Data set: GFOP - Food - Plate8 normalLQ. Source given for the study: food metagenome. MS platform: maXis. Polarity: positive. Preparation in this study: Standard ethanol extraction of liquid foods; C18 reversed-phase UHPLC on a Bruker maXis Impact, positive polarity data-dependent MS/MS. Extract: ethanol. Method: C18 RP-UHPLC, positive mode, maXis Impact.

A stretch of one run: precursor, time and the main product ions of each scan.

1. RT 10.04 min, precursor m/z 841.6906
M/Z	I(rel)
71.0891	10.2
85.1049	27.6
89.0633	24.2
99.1207	21.3
113.1366	28.9
117.0951	28.4
127.1525	19.6
133.0904	20.5
169.2011	100.0
170.2043	14.0
175.1388	26.9
191.1343	17.8
213.2286	87.9
214.2323	14.2
257.2563	28.8
301.2841	94.9
302.2877	20.0
359.3281	20.0

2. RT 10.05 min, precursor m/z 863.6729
M/Z	I(rel)
863.6738	100.0

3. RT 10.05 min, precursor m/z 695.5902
M/Z	I(rel)
71.0892	28.4
85.1048	66.8
87.0839	19.0
89.0632	17.9
99.1205	34.9
103.0791	40.2
113.1363	43.9
117.0949	32.3
127.1522	37.5
141.1684	18.0
169.2007	85.4
175.1388	17.8
197.2330	38.5
213.2284	57.3
241.2606	18.2
271.2721	100.0
272.2754	20.3
329.3161	57.5

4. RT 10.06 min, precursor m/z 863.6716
M/Z	I(rel)
863.6723	100.0

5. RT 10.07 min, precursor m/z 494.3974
M/Z	I(rel)
71.0897	4.1
73.0324	4.5
80.0570	4.1
85.1046	13.3
87.0471	8.0
87.0656	7.3
89.0634	51.6
109.0798	4.2
117.0951	10.6
131.0937	5.3
133.0905	100.0
134.0953	7.6
140.0972	4.2
173.1206	4.2
177.1170	18.4
221.1451	7.3
279.1886	5.7

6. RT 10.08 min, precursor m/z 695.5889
M/Z	I(rel)
71.0889	21.4
85.1045	52.6
87.0838	18.0
99.1203	27.4
103.0788	42.2
111.1203	9.4
113.1359	34.9
117.0946	19.6
127.1522	25.2
169.2004	87.5
170.2040	12.5
175.1384	10.1
213.2279	54.8
214.2313	8.6
271.2715	100.0
272.2747	19.5
329.3154	36.2
330.3185	9.1

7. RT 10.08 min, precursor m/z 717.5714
M/Z	I(rel)
717.5721	100.0
717.9297	1.4
718.0220	0.8

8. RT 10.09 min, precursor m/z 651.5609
M/Z	I(rel)
71.0886	12.1
85.1043	31.4
87.0472	11.9
89.0631	100.0
97.1048	9.6
99.1204	10.0
113.1358	13.1
117.0949	17.7
127.1520	14.2
131.1107	38.4
141.1681	14.4
147.1058	37.9
155.1842	9.7
197.2322	23.6
285.2875	60.1
286.2914	11.3
343.3314	51.2
344.3346	11.7

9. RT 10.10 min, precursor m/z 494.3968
M/Z	I(rel)
71.0890	7.0
73.0320	4.6
80.0575	4.3
85.1044	11.3
87.0473	6.2
87.0639	5.0
89.0630	53.4
109.0790	6.9
117.0941	12.9
131.0927	4.3
133.0896	100.0
134.0931	7.2
175.1055	4.3
177.1168	21.9
221.1455	5.2
279.1869	4.1

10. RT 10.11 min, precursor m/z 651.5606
M/Z	I(rel)
71.0888	14.6
85.1046	32.0
87.0474	12.3
89.0630	100.0
97.1044	9.1
99.1202	10.4
113.1362	11.7
117.0945	13.4
127.1521	14.4
129.0952	8.6
131.1105	34.9
141.1680	12.9
147.1060	33.9
197.2323	21.2
285.2875	53.1
286.2905	10.6
343.3313	45.7
344.3349	10.0

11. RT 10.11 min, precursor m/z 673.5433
M/Z	I(rel)
673.5441	100.0
673.8902	1.1

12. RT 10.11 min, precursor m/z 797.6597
M/Z	I(rel)
85.1045	26.3
89.0630	90.6
99.1202	13.7
113.1363	17.4
117.0947	22.7
127.1521	15.2
131.1107	51.6
147.1061	33.1
169.2003	29.5
175.1381	14.2
177.1175	19.3
197.2322	13.0
213.2279	16.0
257.2553	100.0
258.2590	18.7
285.2878	29.8
315.2992	87.2
316.3024	19.8

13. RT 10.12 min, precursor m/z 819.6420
M/Z	I(rel)
819.6426	100.0
820.0248	0.7

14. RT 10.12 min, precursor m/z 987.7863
M/Z	I(rel)
85.1044	44.2
89.0627	86.2
99.1203	28.7
113.1362	42.4
117.0948	98.6
127.1521	33.9
133.0897	89.7
169.2003	89.6
175.1384	52.6
177.1177	81.1
197.2321	53.1
213.2279	85.4
221.1449	51.2
241.2597	32.3
257.2554	76.2
285.2877	76.4
301.2827	100.0
329.3151	54.5

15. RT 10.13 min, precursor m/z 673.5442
M/Z	I(rel)
673.5443	100.0
673.8902	1.4
673.9807	0.7

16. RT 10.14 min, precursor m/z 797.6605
M/Z	I(rel)
85.1045	26.3
89.0631	95.8
99.1202	14.2
113.1360	18.5
117.0949	22.9
127.1522	16.4
131.1107	54.2
147.1061	35.1
169.2004	29.8
175.1383	13.3
177.1176	21.8
197.2325	14.1
213.2279	15.4
257.2556	100.0
258.2588	18.6
285.2878	34.2
315.2993	90.5
316.3027	18.8

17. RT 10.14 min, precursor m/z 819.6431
M/Z	I(rel)
819.6431	100.0
820.0261	1.0

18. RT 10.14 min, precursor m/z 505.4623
M/Z	I(rel)
59.0538	7.3
71.0891	40.8
85.1047	100.0
86.1079	6.0
97.1036	7.5
99.1204	14.4
111.1188	7.8
113.1363	11.4
117.0942	29.9
127.1518	12.1
133.0890	6.2
141.1677	11.2
155.1843	13.8
175.1390	6.5
197.2314	19.5
255.2758	9.3
313.3207	14.7
333.1989	9.6

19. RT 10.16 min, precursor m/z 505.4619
M/Z	I(rel)
59.0543	4.4
71.0889	41.2
83.0886	4.9
85.1046	100.0
86.1082	7.0
97.1052	6.4
99.1197	15.4
111.1205	5.6
113.1361	11.2
117.0945	31.2
127.1516	9.8
141.1678	12.3
155.1842	10.6
175.1382	5.7
197.2326	15.2
255.2756	9.4
313.3181	9.6
314.3221	4.0

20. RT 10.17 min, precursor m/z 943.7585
M/Z	I(rel)
85.1046	13.6
89.0630	42.3
99.1203	9.8
113.1363	13.0
117.0947	19.9
127.1518	8.8
131.1105	21.8
133.0904	10.2
169.2003	33.1
175.1382	12.8
177.1174	39.6
213.2279	24.1
235.1612	11.5
257.2552	100.0
258.2590	18.0
285.2880	9.5
301.2830	20.0
403.3541	12.1

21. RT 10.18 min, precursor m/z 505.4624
M/Z	I(rel)
59.0543	6.3
71.0891	44.2
83.0895	4.1
85.1045	100.0
86.1074	7.5
97.1040	7.2
99.1204	14.5
111.1198	5.1
113.1361	11.8
117.0946	30.7
127.1522	10.4
141.1685	11.0
155.1845	9.6
175.1376	4.8
197.2325	13.4
255.2767	8.1
313.3197	8.6

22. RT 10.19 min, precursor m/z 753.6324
M/Z	I(rel)
85.1046	46.9
89.0631	33.7
99.1204	26.3
113.1361	33.3
117.0950	40.1
127.1519	41.8
133.0903	28.0
141.1681	40.7
155.1841	22.2
175.1380	29.7
191.1339	22.7
197.2324	100.0
241.2599	56.4
271.2716	23.8
285.2879	29.9
329.3151	95.8
330.3186	23.2
387.3597	20.5

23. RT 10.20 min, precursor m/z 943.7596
M/Z	I(rel)
85.1045	26.8
89.0631	74.4
113.1362	24.3
117.0946	45.2
127.1520	22.4
131.1106	32.1
133.0901	36.2
169.2002	38.4
175.1383	27.6
177.1174	74.2
197.2323	34.2
213.2279	27.0
241.2601	19.8
257.2553	100.0
258.2590	19.5
285.2874	65.4
301.2831	20.3
329.3153	31.3

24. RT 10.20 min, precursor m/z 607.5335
M/Z	I(rel)
71.0887	28.5
85.1044	82.6
87.0834	20.4
97.1046	18.0
99.1204	28.9
103.0787	51.9
111.1203	17.3
113.1364	37.0
117.0949	29.1
127.1521	42.8
141.1680	37.9
155.1843	24.0
175.1396	13.7
197.2325	88.7
241.2598	37.9
299.3040	100.0
300.3073	20.5
357.3469	29.5

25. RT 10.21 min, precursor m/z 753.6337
M/Z	I(rel)
71.0892	24.8
85.1047	61.1
89.0633	41.6
99.1204	29.7
113.1364	40.8
117.0951	44.5
127.1523	49.6
133.0903	30.7
141.1684	43.6
155.1846	23.6
175.1388	31.6
191.1339	23.6
197.2329	100.0
241.2606	56.6
271.2721	25.3
285.2882	27.4
329.3159	92.0
330.3194	21.9

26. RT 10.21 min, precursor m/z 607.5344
M/Z	I(rel)
71.0891	36.5
85.1048	85.7
87.0838	21.4
97.1047	19.1
99.1206	32.5
103.0790	64.4
111.1209	18.1
113.1364	34.1
117.0947	33.6
127.1523	44.8
141.1687	47.7
155.1845	27.8
175.1385	13.3
197.2328	100.0
241.2600	41.0
299.3048	99.0
300.3078	20.7
357.3481	28.2

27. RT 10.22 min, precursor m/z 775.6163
M/Z	I(rel)
775.6168	100.0
775.9888	0.8

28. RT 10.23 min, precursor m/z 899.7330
M/Z	I(rel)
85.1045	21.4
89.0630	22.4
99.1202	18.2
113.1363	24.2
117.0950	29.1
127.1523	16.5
133.0903	18.1
169.2007	87.7
170.2041	12.2
175.1385	28.7
191.1339	16.4
213.2281	83.3
214.2316	13.1
257.2559	28.0
301.2835	100.0
302.2872	21.2
329.3154	9.6
359.3271	21.7

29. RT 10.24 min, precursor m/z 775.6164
M/Z	I(rel)
775.6168	100.0
775.9888	0.7

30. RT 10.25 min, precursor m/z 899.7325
M/Z	I(rel)
85.1045	24.1
89.0632	25.4
99.1204	19.8
113.1363	26.7
117.0948	32.3
127.1522	20.2
133.0901	23.2
169.2006	91.8
175.1384	32.1
191.1338	17.7
197.2329	14.6
213.2281	86.2
214.2318	12.6
257.2555	28.8
301.2834	100.0
302.2870	20.4
329.3160	16.8
359.3271	21.6

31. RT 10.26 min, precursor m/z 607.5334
M/Z	I(rel)
71.0888	45.6
85.1043	97.6
87.0835	23.0
97.1045	22.4
99.1202	31.2
103.0789	59.3
111.1202	19.3
113.1362	39.1
117.0948	24.4
127.1521	49.5
141.1680	53.1
155.1843	27.6
197.2325	92.4
198.2359	13.9
241.2601	37.1
299.3037	100.0
300.3059	20.0
357.3482	21.9

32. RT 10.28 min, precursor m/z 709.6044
M/Z	I(rel)
71.0885	10.8
85.1045	23.8
87.0468	10.3
89.0628	100.0
99.1202	14.1
111.1201	10.3
113.1357	15.3
117.0940	22.5
127.1524	17.1
131.1104	40.4
141.1675	15.4
147.1058	41.3
175.1385	12.1
197.2322	29.6
285.2877	95.4
286.2901	19.3
343.3317	79.5
344.3351	17.8

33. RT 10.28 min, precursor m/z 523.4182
M/Z	I(rel)
71.0880	4.4
73.0322	4.8
85.1049	10.5
87.0452	4.5
87.0659	5.5
89.0629	51.7
97.1030	4.3
109.0789	6.3
113.1358	4.3
117.0946	17.1
131.0733	4.8
133.0900	100.0
134.0942	9.3
175.1386	7.5
177.1166	20.9
221.1467	11.8
233.1815	4.9
279.1852	4.8

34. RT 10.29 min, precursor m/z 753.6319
M/Z	I(rel)
71.0889	14.3
85.1044	34.8
87.0837	14.7
99.1203	22.5
103.0788	35.9
111.1202	7.8
113.1360	26.8
117.0946	18.5
127.1518	19.2
169.2002	72.2
170.2036	10.3
175.1383	9.9
213.2275	50.9
214.2310	8.3
271.2714	100.0
272.2749	20.2
329.3149	41.1
330.3178	9.5

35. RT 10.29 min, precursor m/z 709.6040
M/Z	I(rel)
71.0889	11.5
85.1043	28.5
87.0472	10.5
89.0630	100.0
99.1202	11.5
113.1359	14.3
117.0948	19.6
127.1521	15.2
131.1105	44.8
141.1680	17.0
147.1060	42.7
155.1840	10.0
175.1383	10.3
197.2322	28.4
285.2871	92.4
286.2909	18.4
343.3309	74.0
344.3346	17.7

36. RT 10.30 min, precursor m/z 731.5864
M/Z	I(rel)
731.5870	100.0
731.9474	0.5

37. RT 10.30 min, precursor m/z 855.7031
M/Z	I(rel)
85.1045	25.2
89.0629	84.4
99.1201	13.8
113.1362	19.0
117.0946	28.8
127.1518	16.9
131.1105	50.5
147.1059	30.2
169.2000	25.2
175.1383	18.5
177.1174	29.0
197.2322	20.1
213.2279	15.4
257.2550	100.0
258.2588	18.8
285.2875	62.3
315.2991	90.0
316.3023	18.0

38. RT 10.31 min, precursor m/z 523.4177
M/Z	I(rel)
71.0878	6.2
80.0575	4.6
85.1037	17.3
87.0660	4.3
89.0626	46.1
99.1202	5.4
102.0709	9.9
109.0782	5.0
111.0753	6.9
115.0794	4.5
117.0948	18.6
124.0858	5.0
131.0727	5.3
131.0921	5.6
133.0894	100.0
134.0928	12.1
177.1178	29.2
221.1460	9.6

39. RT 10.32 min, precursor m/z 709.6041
M/Z	I(rel)
71.0889	12.7
85.1044	31.0
87.0474	12.3
89.0630	100.0
99.1202	12.2
113.1359	13.2
117.0945	16.1
127.1519	15.4
129.0947	8.9
131.1105	41.8
141.1680	14.9
147.1058	37.2
155.1842	9.0
197.2320	24.4
285.2872	71.5
286.2903	14.0
343.3310	61.7
344.3342	15.3

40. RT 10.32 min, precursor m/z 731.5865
M/Z	I(rel)
731.5869	100.0
731.9479	1.3
732.0419	0.6

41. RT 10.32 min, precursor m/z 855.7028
M/Z	I(rel)
85.1045	25.8
89.0630	91.0
99.1202	15.1
113.1360	18.5
117.0947	27.3
127.1519	18.3
131.1105	55.8
147.1059	31.2
169.2002	26.4
175.1379	17.4
177.1174	30.3
197.2323	20.6
213.2281	15.1
257.2552	100.0
258.2587	18.9
285.2875	62.6
315.2990	89.1
316.3026	19.2

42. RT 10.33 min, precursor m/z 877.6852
M/Z	I(rel)
877.6862	100.0
878.0820	0.7

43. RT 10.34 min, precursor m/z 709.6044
M/Z	I(rel)
71.0887	13.9
85.1044	30.8
87.0473	11.4
89.0629	100.0
97.1044	9.4
99.1202	11.5
113.1361	12.8
117.0947	13.6
127.1521	15.0
129.0948	8.5
131.1106	42.3
141.1678	15.3
147.1057	35.6
197.2322	23.2
285.2872	68.8
286.2908	14.5
343.3310	57.9
344.3349	14.1

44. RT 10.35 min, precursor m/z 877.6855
M/Z	I(rel)
877.6859	100.0
878.0826	0.8

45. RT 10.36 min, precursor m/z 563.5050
M/Z	I(rel)
59.0543	6.7
71.0888	33.5
85.1043	100.0
86.1080	7.8
97.1043	12.9
99.1206	22.0
101.0996	9.2
111.1198	9.5
113.1355	16.4
115.0785	6.0
117.0944	54.2
127.1513	16.0
141.1678	16.8
155.1848	11.6
175.1385	9.8
197.2318	27.3
255.2759	22.6
313.3182	23.0

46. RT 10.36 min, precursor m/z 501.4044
M/Z	I(rel)
71.0895	12.8
73.0315	6.4
85.1043	25.5
87.0465	16.1
89.0631	100.0
109.0794	9.0
115.0798	9.4
117.0947	34.4
129.0961	6.7
131.0741	11.3
131.1094	7.7
133.0896	62.4
175.1040	6.8
175.1383	15.4
177.1177	93.2
178.1216	7.2
235.1605	11.9
499.4112	8.5

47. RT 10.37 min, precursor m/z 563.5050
M/Z	I(rel)
59.0538	8.4
71.0888	42.8
85.1044	100.0
86.1077	6.5
97.1048	8.5
99.1204	20.9
111.1205	8.8
113.1360	20.6
117.0944	49.5
127.1520	18.3
141.1680	20.0
155.1838	16.7
175.1372	12.4
197.2321	32.5
251.1928	6.0
255.2757	21.8
313.3194	27.1
314.3231	5.6

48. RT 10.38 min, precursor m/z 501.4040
M/Z	I(rel)
71.0879	9.1
73.0314	6.4
80.0572	7.3
85.1038	15.7
87.0473	10.0
87.0654	9.6
89.0629	85.2
102.0707	7.7
117.0953	34.1
131.0739	13.7
133.0900	100.0
134.0942	6.8
162.1122	6.4
173.1205	6.6
175.1359	13.0
177.1178	65.3
178.1207	9.8
499.4146	7.4

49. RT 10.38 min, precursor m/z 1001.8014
M/Z	I(rel)
85.1045	15.5
89.0630	49.9
113.1359	15.9
117.0943	32.9
127.1518	15.4
131.1106	26.2
133.0898	19.5
169.2001	31.0
175.1379	20.1
177.1171	50.0
197.2323	21.7
213.2276	22.3
241.2594	14.1
257.2549	100.0
258.2580	16.6
285.2873	41.2
301.2824	19.5
329.3144	19.8

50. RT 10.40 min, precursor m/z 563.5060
M/Z	I(rel)
59.0539	7.2
71.0888	41.4
83.0889	5.0
85.1043	100.0
86.1077	7.6
97.1044	9.5
99.1200	19.7
111.1206	7.7
113.1360	17.9
117.0948	40.7
127.1522	18.0
141.1680	19.7
155.1838	13.3
175.1385	8.0
197.2323	27.3
255.2762	18.0
313.3194	22.5
314.3239	5.3

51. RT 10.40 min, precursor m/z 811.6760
M/Z	I(rel)
85.1045	35.1
89.0631	27.7
99.1205	20.0
111.1202	15.1
113.1362	28.8
117.0945	35.1
127.1520	36.7
133.0901	24.5
141.1680	34.8
155.1843	19.4
175.1384	32.1
191.1337	23.4
197.2325	91.9
241.2600	56.6
285.2878	31.4
329.3151	100.0
330.3183	23.9
387.3596	22.0

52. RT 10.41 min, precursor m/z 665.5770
M/Z	I(rel)
71.0889	24.4
85.1047	56.3
87.0840	17.0
97.1050	19.4
99.1202	27.6
103.0790	46.9
111.1203	15.5
113.1360	26.2
117.0949	27.8
127.1524	37.9
141.1681	42.6
155.1842	20.4
175.1381	15.5
197.2325	75.9
241.2598	35.5
299.3036	100.0
300.3068	21.2
357.3481	38.6

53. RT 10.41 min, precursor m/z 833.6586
M/Z	I(rel)
833.6591	100.0

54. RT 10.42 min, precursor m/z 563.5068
M/Z	I(rel)
59.0542	6.8
71.0890	43.1
85.1046	100.0
86.1077	6.7
97.1047	8.0
99.1202	19.4
111.1209	6.9
113.1365	17.4
117.0949	40.7
127.1521	18.5
141.1684	18.9
155.1847	13.4
175.1386	7.6
197.2324	24.0
255.2760	14.2
313.3200	19.8
314.3243	4.4

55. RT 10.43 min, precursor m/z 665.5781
M/Z	I(rel)
71.0889	18.8
85.1046	50.1
87.0840	14.8
97.1043	14.3
99.1203	22.4
103.0791	39.8
111.1206	14.9
113.1363	28.4
117.0947	25.2
127.1521	31.8
141.1686	36.5
155.1847	19.8
197.2326	67.1
198.2357	12.3
241.2602	33.1
299.3040	100.0
300.3075	19.3
357.3478	35.1

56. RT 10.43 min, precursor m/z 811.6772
M/Z	I(rel)
85.1046	35.6
89.0633	27.3
99.1204	22.2
113.1362	30.3
117.0948	33.8
127.1521	37.0
133.0904	22.8
141.1683	32.5
155.1845	19.3
175.1385	29.6
191.1342	20.9
197.2328	88.7
241.2602	52.6
271.2715	28.0
285.2879	28.3
329.3156	100.0
330.3189	22.7
387.3594	19.3

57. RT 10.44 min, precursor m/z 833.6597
M/Z	I(rel)
833.6604	100.0
834.0460	0.6

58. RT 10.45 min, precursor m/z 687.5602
M/Z	I(rel)
687.5602	100.0
687.9101	1.0

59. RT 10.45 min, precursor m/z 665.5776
M/Z	I(rel)
71.0890	21.8
85.1045	53.7
87.0836	17.5
97.1047	13.6
99.1202	23.6
103.0788	45.7
111.1203	16.0
113.1360	27.9
117.0947	20.9
127.1522	34.9
141.1680	36.0
155.1844	20.8
197.2323	74.3
198.2360	11.9
241.2600	34.1
299.3036	100.0
300.3072	20.3
357.3476	35.1

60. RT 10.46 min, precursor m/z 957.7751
M/Z	I(rel)
85.1046	23.6
89.0630	31.1
99.1202	20.9
113.1363	26.8
117.0948	43.1
127.1520	25.8
133.0901	30.5
169.2005	81.5
175.1379	35.8
197.2324	30.4
213.2278	77.6
241.2607	22.2
257.2553	30.9
285.2877	27.1
301.2827	100.0
302.2867	19.7
329.3149	41.0
359.3270	21.9

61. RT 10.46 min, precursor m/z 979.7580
M/Z	I(rel)
979.7579	100.0

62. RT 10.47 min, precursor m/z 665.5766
M/Z	I(rel)
71.0889	29.4
85.1045	66.7
87.0838	21.2
97.1046	16.8
99.1203	24.8
103.0787	49.9
111.1201	17.0
113.1360	31.1
117.0945	20.5
127.1522	41.4
141.1679	42.3
155.1841	22.0
197.2323	75.5
198.2355	11.5
241.2597	36.5
299.3036	100.0
300.3068	20.3
357.3473	30.2

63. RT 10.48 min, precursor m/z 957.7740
M/Z	I(rel)
85.1045	36.1
89.0630	46.8
99.1204	26.6
113.1362	39.5
117.0948	58.6
127.1523	33.2
133.0898	45.0
169.2001	76.2
175.1382	45.7
177.1176	25.3
197.2324	55.8
213.2281	81.5
221.1451	24.2
241.2597	35.9
257.2552	25.5
285.2876	49.6
301.2829	100.0
329.3154	76.1

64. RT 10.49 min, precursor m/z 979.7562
M/Z	I(rel)
979.7578	100.0

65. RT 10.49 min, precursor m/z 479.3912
M/Z	I(rel)
59.0540	6.8
71.0864	5.9
73.0306	6.1
85.1052	12.0
89.0629	47.8
103.0788	4.3
109.0797	8.7
113.1389	5.7
117.0954	10.2
133.0894	100.0
134.0935	4.2
140.1015	7.0
175.1022	6.6
177.1192	16.9
221.1470	6.8

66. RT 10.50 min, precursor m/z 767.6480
M/Z	I(rel)
71.0888	11.7
85.1042	27.7
87.0472	10.4
89.0629	95.4
99.1200	11.6
113.1361	13.3
117.0945	21.6
127.1520	17.6
131.1105	47.3
141.1680	16.1
147.1056	40.3
155.1842	9.8
175.1380	10.7
197.2325	29.2
285.2872	100.0
286.2908	21.3
343.3312	82.5
344.3344	19.3

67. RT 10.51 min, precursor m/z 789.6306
M/Z	I(rel)
789.6309	100.0

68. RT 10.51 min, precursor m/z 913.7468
M/Z	I(rel)
85.1041	23.8
89.0630	85.8
113.1360	20.3
117.0945	30.0
127.1523	20.7
131.1107	55.4
147.1058	25.9
169.2001	19.3
175.1384	22.0
177.1173	40.6
197.2324	29.4
257.2552	93.3
258.2586	17.4
285.2873	100.0
286.2910	19.9
315.2989	80.4
316.3025	18.9
329.3153	21.9

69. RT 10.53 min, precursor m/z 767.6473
M/Z	I(rel)
71.0890	13.3
85.1044	27.7
87.0474	10.7
89.0629	100.0
99.1202	13.2
113.1358	15.2
117.0947	20.3
127.1519	17.3
129.0949	10.0
131.1104	50.2
141.1680	18.2
147.1059	41.1
175.1381	10.9
197.2323	27.6
285.2870	100.0
286.2907	20.5
343.3307	84.0
344.3343	20.3

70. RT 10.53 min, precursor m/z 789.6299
M/Z	I(rel)
789.6304	100.0
790.0056	1.1
790.1024	0.5

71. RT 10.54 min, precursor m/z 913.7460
M/Z	I(rel)
85.1043	24.3
89.0629	90.6
113.1358	20.0
117.0947	29.7
127.1517	20.3
131.1105	57.3
147.1057	27.0
169.2002	23.5
175.1381	21.6
177.1172	38.4
197.2319	29.1
257.2549	100.0
258.2578	17.9
285.2872	90.9
286.2907	20.0
315.2986	88.3
316.3018	18.5
329.3145	19.4

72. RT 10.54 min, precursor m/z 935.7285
M/Z	I(rel)
935.7288	100.0

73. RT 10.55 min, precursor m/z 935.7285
M/Z	I(rel)
935.7288	100.0

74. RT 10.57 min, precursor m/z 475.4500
M/Z	I(rel)
59.0531	5.0
71.0891	34.9
85.1045	100.0
86.1069	11.2
97.1034	11.6
99.1204	18.4
111.1213	6.3
113.1326	8.8
117.0954	9.5
127.1529	8.1
133.0924	6.0
141.1702	12.5
155.1848	6.8
169.2008	23.7
225.2619	5.6
